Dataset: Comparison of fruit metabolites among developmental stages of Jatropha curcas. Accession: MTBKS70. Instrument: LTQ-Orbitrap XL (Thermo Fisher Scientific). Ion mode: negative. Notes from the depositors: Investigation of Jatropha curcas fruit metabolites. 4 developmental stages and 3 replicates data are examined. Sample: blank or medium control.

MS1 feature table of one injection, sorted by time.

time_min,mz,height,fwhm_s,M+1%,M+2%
26.82,401.021,6.5e4,79,-,-
26.82,577.165,6.3e4,23,-,-
26.99,161.045,3.2e5,293,-,-
27.02,160.956,2.7e6,9,-,-
27.17,226.064,1.4e5,139,-,-
27.29,199.087,8.0e4,30,-,-
27.40,1162.672,6.6e4,12,-,-
27.43,160.956,2.8e6,23,-,-
27.64,199.081,7.2e4,21,-,-
27.64,577.514,6.4e4,9,-,-
27.73,577.447,6.3e4,19,-,-
27.85,199.084,7.9e4,25,-,-
27.85,177.040,6.2e4,58,-,-
27.93,160.956,2.7e6,12,-,-
27.99,207.059,2.0e6,56,-,-
28.14,220.958,4.4e6,78,-,-
28.14,207.059,1.9e6,18,-,-
28.14,350.109,8.7e4,21,-,-
28.14,218.958,6.6e4,48,-,-
28.20,577.401,6.2e4,39,-,-
28.46,699.216,1.1e5,64,-,-
28.58,305.115,7.4e4,49,-,-
28.58,577.330,6.7e4,28,-,-
28.61,230.985,1.5e6,16,5,-
28.61,294.981,1.4e6,16,6,-
28.96,218.961,7.1e6,159,-,-
28.96,220.958,4.5e6,53,-,-
29.14,199.084,7.8e4,94,-,-
29.17,700.209,6.6e4,23,-,-
29.32,112.985,1.6e5,64,-,-
29.38,225.061,1.6e6,169,-,-
29.38,101.024,1.0e5,263,-,-
29.55,1135.654,1.4e5,35,-,-
29.55,199.083,8.0e4,18,-,-
29.58,218.961,7.1e6,104,-,-
29.58,443.927,8.1e4,88,-,-
29.61,447.250,1.1e5,116,-,-
29.73,571.287,1.5e5,60,-,-
29.76,160.956,3.0e6,42,-,-
29.79,220.958,4.1e6,26,-,-
29.79,207.059,2.1e6,125,-,-
29.93,577.501,7.2e4,11,-,-
29.96,180.059,6.9e4,53,-,-
30.02,128.959,8.2e4,18,-,-
30.17,476.276,1.3e5,51,22,-
30.20,183.004,6.7e4,25,-,-
30.23,220.958,4.5e6,71,-,-
30.23,225.061,1.5e6,37,-,-
30.38,866.298,7.2e4,23,-,-
30.43,699.216,1.2e5,56,-,-
30.46,162.839,6.2e4,18,-,-
30.52,144.991,8.1e4,37,-,-
30.52,199.082,7.4e4,26,-,-
30.55,160.956,3.0e6,37,-,-
30.76,207.059,2.2e6,53,-,-
30.76,162.953,1.9e6,132,-,-
30.76,199.083,7.5e4,32,-,-
30.79,592.048,6.4e4,48,-,-
31.02,160.956,3.0e6,32,-,-
31.05,162.953,2.0e6,11,-,-
31.05,161.045,3.0e5,386,-,-
31.11,143.035,9.3e4,72,-,-
31.20,225.061,1.4e6,304,-,-
31.20,179.056,8.4e5,945,-,-
31.26,577.165,6.6e4,7,-,-
31.29,199.084,7.0e4,25,-,-
31.43,1099.677,6.9e4,21,-,-
31.46,577.349,7.4e4,18,-,-
31.49,218.961,7.1e6,501,-,-
31.49,160.956,3.0e6,30,-,-
31.49,162.953,2.0e6,81,-,-
31.49,113.024,9.0e4,53,-,-
31.52,220.958,4.2e6,21,-,-
31.67,169.014,9.5e4,51,-,-
31.70,242.175,1.3e5,11,-,-
31.85,207.059,2.0e6,55,-,-
31.96,199.077,6.6e4,21,-,-
32.02,344.978,9.6e5,14,7,-
32.02,280.982,9.3e5,12,7,-
32.02,191.056,1.2e5,87,-,-
32.02,350.109,8.9e4,106,-,-
32.17,435.241,1.0e5,14,-,-
32.17,215.032,6.6e4,35,-,-
32.23,199.081,7.9e4,69,-,-
32.26,655.200,9.5e4,71,-,-
32.32,152.995,2.5e5,64,-,-
32.35,433.234,5.3e6,83,20,-
32.35,479.240,9.1e4,50,-,-
32.38,782.343,2.9e5,83,-,-
32.41,160.956,2.9e6,7,-,-
32.41,207.059,2.0e6,12,-,-
32.44,223.959,7.9e4,37,-,-
32.47,867.476,6.8e4,27,-,-
32.50,783.347,1.1e5,66,-,-
32.61,653.203,1.2e5,74,48,-
32.64,435.241,1.1e5,51,-,-
32.64,1263.559,7.8e4,55,-,-
32.97,119.035,8.6e4,30,-,-
33.00,1451.793,6.6e4,23,-,-
33.15,1100.677,6.8e4,46,-,-
